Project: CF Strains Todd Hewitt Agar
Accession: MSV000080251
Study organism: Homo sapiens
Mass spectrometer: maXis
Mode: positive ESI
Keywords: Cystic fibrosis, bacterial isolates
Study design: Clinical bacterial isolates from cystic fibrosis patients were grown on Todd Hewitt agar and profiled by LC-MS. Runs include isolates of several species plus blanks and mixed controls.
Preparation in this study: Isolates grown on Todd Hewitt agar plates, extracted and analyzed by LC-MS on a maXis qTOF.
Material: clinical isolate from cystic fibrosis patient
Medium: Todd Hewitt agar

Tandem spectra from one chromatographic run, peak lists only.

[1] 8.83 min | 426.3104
- main peaks (>10%): 109.0974 / 129.1117 / 151.1524 / 167.0405 / 284.0888 / 284.1162 / 299.2590 / 312.2587 / 381.2904 / 423.2843

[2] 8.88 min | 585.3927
- main peaks (>10%): 123.1093 / 193.1409 / 232.1371 / 234.1139 / 242.8474 / 335.1908 / 346.2048 / 421.2564 / 422.2650 / 525.3744

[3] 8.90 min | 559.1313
- main peaks (>10%): 165.0861 / 184.8907 / 188.9395 / 193.1018 / 223.0669 / 227.0470 / 357.0671 / 478.6845 / 557.2881 / 559.1314

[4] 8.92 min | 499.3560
- main peaks (>10%): 335.2165 / 499.3596
- other peaks (<10%): 109.1066 / 223.0539 / 223.0925 / 236.1353 / 247.0438 / 336.2166 / 381.9430 / 496.7980

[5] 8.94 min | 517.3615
- main peaks (>10%): 149.0583 / 193.1214 / 219.1724 / 248.1255 / 266.1393 / 275.1742 / 303.1654 / 456.3133 / 515.3633 / 515.3904

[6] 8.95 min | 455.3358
- main peaks (>10%): 147.0781 / 150.0267 / 189.0708 / 365.3596 / 413.2482 / 455.3360
- other peaks (<10%): 184.8929 / 225.0119 / 357.6792 / 373.9668

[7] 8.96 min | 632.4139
- main peaks (>10%): 301.2119 / 460.2652 / 502.2827 / 520.2838 / 572.3931 / 573.4034 / 575.3558 / 629.4070 / 630.4023 / 632.4123

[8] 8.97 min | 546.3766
- main peaks (>10%): 177.1686 / 190.1241 / 225.0744 / 226.0846 / 434.2514 / 435.2528 / 436.2557 / 543.5120 / 544.3831 / 546.3768

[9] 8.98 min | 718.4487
- main peaks (>10%): 374.1589 / 469.4312 / 546.2973 / 577.5192 / 578.5193 / 658.4276 / 659.4359 / 715.4606 / 716.4435 / 718.4487

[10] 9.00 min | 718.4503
- main peaks (>10%): 195.0086 / 546.3065 / 546.3988 / 547.3070 / 577.5187 / 578.5196 / 658.4314 / 715.4061 / 716.4504 / 718.4514

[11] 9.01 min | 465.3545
- main peaks (>10%): 353.2289 / 465.3539
- other peaks (<10%): 105.0728 / 157.0688 / 175.0373 / 264.1690 / 278.1357 / 311.3010 / 399.7772 / 423.2692

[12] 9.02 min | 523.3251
- main peaks (>10%): 216.0995 / 312.8461 / 347.2112 / 392.2609 / 411.2039 / 465.3613 / 492.3863 / 520.4597 / 521.3160 / 523.3232

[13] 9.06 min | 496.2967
- main peaks (>10%): 128.1039 / 143.0842 / 159.0807 / 199.1149 / 204.9097 / 301.2125 / 420.2643 / 453.3211 / 494.5677 / 496.2982

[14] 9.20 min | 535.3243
- main peaks (>10%): 139.0728 / 175.0361 / 184.8919 / 193.0472 / 213.0779 / 236.1218 / 254.1427 / 425.2120 / 475.2980 / 535.3239

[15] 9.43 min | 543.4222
- main peaks (>10%): 156.0653 / 167.0693 / 183.0611 / 212.1204 / 225.0751 / 258.1342 / 286.8292 / 311.2906 / 482.3842 / 543.4213

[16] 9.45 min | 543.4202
- main peaks (>10%): 139.0761 / 156.0679 / 184.8923 / 185.0793 / 197.0834 / 240.1275 / 370.2557 / 371.2675 / 434.2488 / 543.4203

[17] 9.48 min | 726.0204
- main peaks (>10%): 117.0929 / 175.1324 / 186.1239 / 291.2161 / 302.2075 / 551.5007 / 685.4296 / 686.4383 / 723.4250 / 724.4257

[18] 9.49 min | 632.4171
- main peaks (>10%): 211.0996 / 251.0921 / 266.1411 / 293.1713 / 308.1492 / 460.2679 / 572.3952 / 573.3906 / 630.4004 / 632.4139

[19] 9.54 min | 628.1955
- main peaks (>10%): 223.0648 / 297.0796 / 355.0701 / 356.0721 / 357.0700 / 359.0254 / 371.0999 / 372.0966 / 373.0995 / 568.4246

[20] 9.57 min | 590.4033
- main peaks (>10%): 91.0616 / 278.1738 / 310.3145 / 366.1562 / 391.2892 / 478.2796 / 590.4031
- other peaks (<10%): 479.2765 / 480.2851 / 533.3918

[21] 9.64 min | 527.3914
- main peaks (>10%): 86.1001 / 184.8885 / 336.2195 / 527.3910
- other peaks (<10%): 136.0601 / 140.0682 / 144.0581 / 229.1182 / 262.8325 / 263.1291

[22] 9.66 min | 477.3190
- main peaks (>10%): 153.0551 / 311.2924 / 365.1938 / 477.3185
- other peaks (<10%): 121.1189 / 128.0813 / 154.0598 / 163.1100 / 181.1358 / 237.0486

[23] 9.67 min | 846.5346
- main peaks (>10%): 184.8873 / 199.1175 / 204.1363 / 443.2950 / 463.2645 / 589.3666 / 768.0142 / 843.5314 / 844.5350 / 846.5303

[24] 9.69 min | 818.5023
- main peaks (>10%): 115.0793 / 303.8163 / 332.1848 / 523.4639 / 647.4254 / 757.5059 / 758.4822 / 759.4899 / 816.4938 / 818.5045

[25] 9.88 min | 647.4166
- main peaks (>10%): 235.1358 / 244.1314 / 281.1367 / 306.1353 / 326.1615 / 413.2653 / 538.3337 / 587.3875 / 645.4492 / 647.4167

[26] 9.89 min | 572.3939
- main peaks (>10%): 202.1236 / 220.1360 / 248.1297 / 266.1394 / 400.2434 / 460.2649 / 512.3736 / 513.3707 / 570.4299 / 572.3915

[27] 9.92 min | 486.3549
- main peaks (>10%): 262.1056 / 374.2267 / 377.1793 / 486.3574
- other peaks (<10%): 93.0718 / 103.0126 / 157.0885 / 213.1201 / 264.1027 / 483.3276

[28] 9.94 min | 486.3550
- main peaks (>10%): 149.0564 / 157.1008 / 181.0927 / 184.8906 / 373.1936 / 373.2294 / 374.2315 / 375.2250 / 484.4673 / 486.3547

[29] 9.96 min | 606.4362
- main peaks (>10%): 190.1218 / 217.1213 / 235.1336 / 258.1496 / 276.1590 / 322.1638 / 336.1807 / 364.1761 / 434.2888 / 606.4368

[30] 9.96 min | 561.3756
- main peaks (>10%): 209.1204 / 237.1124 / 449.2472 / 474.3537 / 491.3410 / 515.3222 / 559.3770 / 559.4484 / 559.5204 / 561.3784

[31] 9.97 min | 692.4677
- main peaks (>10%): 348.1885 / 408.2030 / 498.3395 / 520.3252 / 610.4542 / 632.4534 / 689.5107 / 690.4544 / 690.5200 / 692.4679

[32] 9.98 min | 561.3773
- main peaks (>10%): 237.1124 / 238.1109 / 310.3105 / 388.2791 / 449.2633 / 558.3594 / 559.3945 / 559.4509 / 559.5246 / 561.3771

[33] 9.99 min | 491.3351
- main peaks (>10%): 122.0946 / 176.0646 / 223.1374 / 305.7911 / 318.7955 / 379.2080 / 380.2140 / 382.7991 / 489.2960 / 491.3381

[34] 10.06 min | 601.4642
- main peaks (>10%): 111.1217 / 322.1606 / 421.2516 / 601.4634
- other peaks (<10%): 93.0718 / 123.1157 / 216.7455 / 221.0454 / 324.2056 / 526.5037

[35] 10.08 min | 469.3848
- main peaks (>10%): 108.0958 / 469.3868
- other peaks (<10%): 87.0455 / 142.1229 / 186.8959 / 230.2486 / 383.2189 / 412.4079 / 424.4522 / 467.8177

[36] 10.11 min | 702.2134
- main peaks (>10%): 223.0634 / 224.0628 / 285.0077 / 299.0607 / 355.0692 / 356.0725 / 357.0685 / 359.0275 / 371.1032 / 429.0869

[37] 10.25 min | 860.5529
- main peaks (>10%): 158.1225 / 323.1603 / 378.1929 / 416.2386 / 633.5187 / 857.1904 / 857.5758 / 858.5590 / 860.5558
- other peaks (<10%): 157.1267

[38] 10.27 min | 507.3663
- main peaks (>10%): 80.9506 / 178.0436 / 239.0923 / 243.1174 / 281.0898 / 371.1615 / 393.2228 / 395.2485 / 505.3478 / 507.3656

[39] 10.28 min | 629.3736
- main peaks (>10%): 225.0839 / 239.0520 / 431.2439 / 432.2459 / 433.2447 / 500.3705 / 544.3616 / 587.5268 / 627.4327 / 629.3735

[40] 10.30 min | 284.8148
- main peaks (>10%): 117.0712 / 147.0658 / 158.0621 / 173.1385 / 175.0614 / 176.0674 / 182.8980 / 186.0569 / 187.0700 / 225.1017

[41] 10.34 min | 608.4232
- main peaks (>10%): 207.0650 / 225.0759 / 227.0930 / 433.2516 / 495.2941 / 545.3739 / 547.3928 / 605.4045 / 606.4069 / 608.4208

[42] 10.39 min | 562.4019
- main peaks (>10%): 251.0449 / 282.2806 / 307.1116 / 309.3214 / 310.3128 / 363.1721 / 364.1773 / 419.2369 / 420.2350 / 559.5232

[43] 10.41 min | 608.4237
- main peaks (>10%): 179.0673 / 184.8919 / 493.2848 / 494.2676 / 495.2948 / 496.3029 / 546.3935 / 605.4080 / 606.4061 / 608.4233

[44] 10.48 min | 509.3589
- main peaks (>10%): 149.0178 / 184.8932 / 198.9633 / 342.3570 / 371.1654 / 402.1094 / 491.2352 / 507.3277 / 507.3442 / 509.3569

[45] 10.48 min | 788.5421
- main peaks (>10%): 363.1928 / 727.5226 / 728.5130 / 785.5079 / 786.0125 / 786.0847 / 786.3241 / 786.5096 / 787.0192 / 788.5413

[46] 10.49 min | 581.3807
- main peaks (>10%): 54.0020 / 137.1313 / 176.0643 / 184.8861 / 282.2786 / 283.2857 / 284.8210 / 299.3027 / 497.2880 / 581.3788

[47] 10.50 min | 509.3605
- main peaks (>10%): 135.0061 / 176.0619 / 184.8929 / 187.0209 / 198.0225 / 226.9634 / 241.9929 / 371.1676 / 465.3400 / 509.3630

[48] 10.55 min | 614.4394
- main peaks (>10%): 50.9185 / 132.1044 / 221.0489 / 249.1579 / 344.2254 / 414.2064 / 502.2150 / 502.3179 / 612.4144 / 614.4404

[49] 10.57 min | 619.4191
- main peaks (>10%): 142.0922 / 275.2755 / 284.8127 / 316.2310 / 507.2916 / 508.2828 / 509.3029 / 617.9183 / 619.4174
- other peaks (<10%): 52.0108

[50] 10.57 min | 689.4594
- main peaks (>10%): 181.1414 / 186.8905 / 309.1321 / 310.1422 / 518.8333 / 577.3386 / 686.4581 / 686.7889 / 687.4476 / 689.4592

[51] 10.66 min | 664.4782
- main peaks (>10%): 198.9272 / 278.1365 / 341.2000 / 380.2033 / 492.3323 / 552.3538 / 661.4731 / 662.3489 / 662.4542 / 664.4781

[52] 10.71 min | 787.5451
- main peaks (>10%): 195.0058 / 296.9124 / 706.5503 / 727.5172 / 728.5361 / 784.1935 / 785.1776 / 785.5250 / 786.0097 / 787.5443

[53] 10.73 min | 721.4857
- main peaks (>10%): 221.0881 / 247.0682 / 267.0860 / 279.1559 / 285.0981 / 336.2393 / 352.8951 / 661.4625 / 719.4763 / 721.4846

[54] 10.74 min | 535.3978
- main peaks (>10%): 282.2789 / 283.2809 / 299.3061 / 535.3990
- other peaks (<10%): 111.0487 / 281.2971 / 423.2743 / 467.1566 / 533.3400 / 533.3726

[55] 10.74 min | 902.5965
- main peaks (>10%): 118.0865 / 195.0037 / 203.1275 / 244.1629 / 463.2527 / 673.4973 / 677.3669 / 842.5909 / 900.5933 / 902.5933

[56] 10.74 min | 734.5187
- main peaks (>10%): 177.1163 / 312.8996 / 313.2443 / 344.2144 / 376.1737 / 405.2460 / 537.4842 / 538.5057 / 732.5727 / 734.5178

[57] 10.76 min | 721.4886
- main peaks (>10%): 267.0895 / 285.0973 / 549.3697 / 609.3668 / 662.4871 / 670.3992 / 671.4094 / 719.4148 / 719.4752 / 721.4889

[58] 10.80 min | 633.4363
- main peaks (>10%): 409.1825 / 521.3096 / 522.3130 / 633.4353
- other peaks (<10%): 199.0623 / 221.1144 / 265.2016 / 523.3087 / 524.3188 / 631.3989

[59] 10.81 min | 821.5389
- main peaks (>10%): 281.1050 / 341.0281 / 406.2195 / 665.4996 / 760.4830 / 761.5135 / 817.5569 / 818.5773 / 819.5163 / 821.5436

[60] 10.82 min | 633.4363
- main peaks (>10%): 409.1852 / 521.3097 / 522.3138 / 523.3229 / 633.4344
- other peaks (<10%): 176.0624 / 223.0577 / 226.9537 / 563.9977 / 631.4007

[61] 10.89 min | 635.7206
- main peaks (>10%): 521.5303 / 523.5438 / 633.7031 / 635.7194
- other peaks (<10%): 282.9471 / 409.3591 / 411.3765 / 524.5493 / 577.6274 / 579.6334

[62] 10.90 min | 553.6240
- main peaks (>10%): 135.0580 / 313.3140 / 313.3560 / 314.3148 / 315.3102 / 357.4369 / 385.1165 / 550.8651 / 551.8679 / 553.6243

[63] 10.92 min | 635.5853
- main peaks (>10%): 521.4202 / 523.4346 / 633.5683 / 635.5851
- other peaks (<10%): 409.2716 / 411.2841 / 477.4279 / 522.4319 / 524.4385 / 632.5434

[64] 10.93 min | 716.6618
- main peaks (>10%): 211.1419 / 227.0003 / 264.2354 / 279.2176 / 279.2518 / 335.2954 / 336.3007 / 464.4047 / 706.0179 / 716.6652

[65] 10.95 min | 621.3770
- main peaks (>10%): 81.0345 / 192.9557 / 313.1798 / 314.1824 / 389.2627 / 553.3876 / 554.4085 / 618.2885 / 619.3643 / 619.4351

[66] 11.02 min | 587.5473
- main peaks (>10%): 126.0557 / 158.1069 / 184.8902 / 256.9175 / 284.8159 / 320.8644 / 452.9659 / 514.4049 / 584.8828 / 587.5461

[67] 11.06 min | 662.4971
- main peaks (>10%): 95.0831 / 111.1178 / 133.0973 / 363.2164 / 478.3254 / 510.5490 / 551.3730 / 634.4786 / 660.4108 / 662.4957

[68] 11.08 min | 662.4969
- main peaks (>10%): 420.3124 / 550.3713 / 662.4996
- other peaks (<10%): 211.1317 / 226.9507 / 283.2586 / 336.1822 / 337.1595 / 421.3169 / 478.3076

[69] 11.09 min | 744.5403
- main peaks (>10%): 251.0904 / 284.8399 / 369.2425 / 645.3654 / 742.5331 / 744.5389
- other peaks (<10%): 131.0800 / 356.1589 / 379.2682 / 607.4188

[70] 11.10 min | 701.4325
- main peaks (>10%): 87.0456 / 187.0736 / 204.1255 / 226.9567 / 589.3020 / 589.4021 / 590.3101 / 645.3633 / 699.4174 / 701.4272

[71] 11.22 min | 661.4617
- main peaks (>10%): 153.0903 / 477.3176 / 478.3204 / 549.3353 / 661.4638
- other peaks (<10%): 208.1353 / 261.1593 / 297.1987 / 301.2119 / 550.3546

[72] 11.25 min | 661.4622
- main peaks (>10%): 208.1431 / 259.1721 / 261.1817 / 297.2097 / 507.3402 / 549.3428 / 550.3481 / 604.4515 / 659.4831 / 661.4590

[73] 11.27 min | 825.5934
- main peaks (>10%): 226.9518 / 263.1619 / 334.1625 / 352.1757 / 373.2289 / 389.2032 / 390.2009 / 420.9003 / 768.5383 / 825.5948

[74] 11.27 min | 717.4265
- main peaks (>10%): 195.1404 / 211.0561 / 218.9139 / 376.9673 / 456.1911 / 497.2758 / 498.2761 / 650.4523 / 715.5264 / 717.4252

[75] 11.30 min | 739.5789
- main peaks (>10%): 244.1391 / 263.1479 / 269.1023 / 306.1349 / 308.1493 / 309.1493 / 324.1420 / 438.2820 / 736.4584 / 736.4928

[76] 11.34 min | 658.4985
- main peaks (>10%): 216.9232 / 225.0769 / 226.0803 / 414.2256 / 437.2148 / 544.3603 / 546.3667 / 549.3372 / 656.4860 / 658.4976

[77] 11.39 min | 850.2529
- main peaks (>10%): 223.0651 / 299.0618 / 355.0711 / 356.0738 / 371.1040 / 373.0984 / 429.0879 / 430.0945 / 445.1214 / 503.1103

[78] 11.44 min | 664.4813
- main peaks (>10%): 207.0667 / 225.0771 / 489.3187 / 490.3209 / 550.3455 / 601.4437 / 602.4533 / 661.4644 / 662.4671 / 664.4770

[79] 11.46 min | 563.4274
- main peaks (>10%): 175.0361 / 183.1102 / 219.1079 / 226.9522 / 451.3055 / 560.3878 / 560.5219 / 561.3217 / 561.4016 / 563.4258

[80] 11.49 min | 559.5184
- main peaks (>10%): 120.9857 / 162.0508 / 163.0114 / 166.1661 / 216.9211 / 226.9514 / 354.9105 / 521.4590 / 557.4376 / 559.5162

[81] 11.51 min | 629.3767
- main peaks (>10%): 158.9665 / 162.0514 / 191.0288 / 216.9222 / 251.1306 / 265.1909 / 287.9902 / 356.0728 / 627.5677 / 629.3739

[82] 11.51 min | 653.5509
- main peaks (>10%): 107.9663 / 225.0777 / 264.1233 / 265.1229 / 282.1373 / 496.2702 / 544.3668 / 546.3795 / 551.3201 / 607.3907

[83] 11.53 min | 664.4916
- main peaks (>10%): 181.0881 / 225.0809 / 227.0942 / 379.2092 / 495.2682 / 551.3544 / 603.4614 / 661.4782 / 662.4750 / 664.4859

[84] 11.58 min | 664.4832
- main peaks (>10%): 226.9530 / 247.1008 / 392.8998 / 419.3367 / 430.9238 / 441.9371 / 510.5568 / 661.4672 / 662.4822 / 664.4862

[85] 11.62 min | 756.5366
- main peaks (>10%): 184.8929 / 198.9757 / 320.1563 / 459.0960 / 565.5269 / 644.4160 / 753.4750 / 753.5837 / 754.4867 / 756.5390

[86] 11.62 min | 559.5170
- main peaks (>10%): 90.9791 / 162.0527 / 184.8956 / 216.9244 / 226.9507 / 352.9803 / 422.7747 / 513.4136 / 515.3704 / 559.5156

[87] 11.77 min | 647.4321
- main peaks (>10%): 177.0889 / 213.0690 / 388.2451 / 608.4206 / 608.5817 / 609.4252 / 610.4294 / 611.9063 / 628.9642 / 647.4343

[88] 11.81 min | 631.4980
- main peaks (>10%): 161.0407 / 265.2007 / 418.2567 / 474.3155 / 475.3187 / 530.3748 / 531.3760 / 586.4404 / 587.4348 / 629.4423

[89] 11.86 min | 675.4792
- main peaks (>10%): 161.0323 / 181.0850 / 194.1281 / 230.2544 / 267.1497 / 495.2710 / 614.4698 / 672.1031 / 673.4385 / 675.4825

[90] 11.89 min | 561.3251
- main peaks (>10%): 90.9818 / 155.0769 / 294.9487 / 301.2054 / 309.3187 / 515.3312 / 516.3250 / 521.3939 / 559.3781 / 561.3228

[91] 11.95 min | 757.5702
- main peaks (>10%): 757.5723
- other peaks (<10%): 195.0105 / 258.2094 / 299.0668 / 300.0543 / 317.9226 / 423.1831 / 432.2731 / 473.2722 / 755.6472

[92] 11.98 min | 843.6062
- main peaks (>10%): 87.0436 / 143.0700 / 258.8137 / 293.8712 / 312.3155 / 319.2214 / 425.9770 / 511.8877 / 631.4669 / 843.6058

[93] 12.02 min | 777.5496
- main peaks (>10%): 176.0646 / 226.9515 / 267.0836 / 285.0963 / 391.2813 / 716.5065 / 775.5265 / 777.5474
- other peaks (<10%): 341.1587 / 718.5533

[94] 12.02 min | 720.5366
- main peaks (>10%): 228.1450 / 237.9741 / 258.1745 / 287.6872 / 497.2779 / 497.3420 / 498.2820 / 499.2857 / 564.4251 / 720.5383

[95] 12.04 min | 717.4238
- main peaks (>10%): 176.0672 / 280.1530 / 497.2788 / 498.2847 / 499.2778 / 608.4321 / 717.4231
- other peaks (<10%): 107.9677 / 221.1611 / 227.9558

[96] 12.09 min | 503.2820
- main peaks (>10%): 86.0966 / 161.0173 / 174.0577 / 175.0311 / 182.8980 / 184.8907 / 197.0028 / 226.9514 / 457.2782 / 503.2823

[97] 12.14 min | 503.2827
- main peaks (>10%): 134.0227 / 162.0461 / 162.0706 / 162.9987 / 240.9730 / 252.8722 / 371.2111 / 399.2450 / 457.2727 / 503.2781

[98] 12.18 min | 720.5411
- main peaks (>10%): 436.2694 / 496.2946 / 497.2834 / 608.4141 / 609.4196 / 720.5390
- other peaks (<10%): 87.0445 / 267.1954 / 394.7412 / 548.4086

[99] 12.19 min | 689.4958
- main peaks (>10%): 303.2203 / 352.8979 / 577.3698 / 578.3740 / 579.3787 / 651.4407 / 686.5121 / 689.4936
- other peaks (<10%): 264.0430 / 418.9654

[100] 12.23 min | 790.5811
- main peaks (>10%): 216.9280 / 218.9188 / 226.9497 / 254.8989 / 312.0443 / 394.1870 / 460.3205 / 786.5729 / 788.5662 / 790.5800
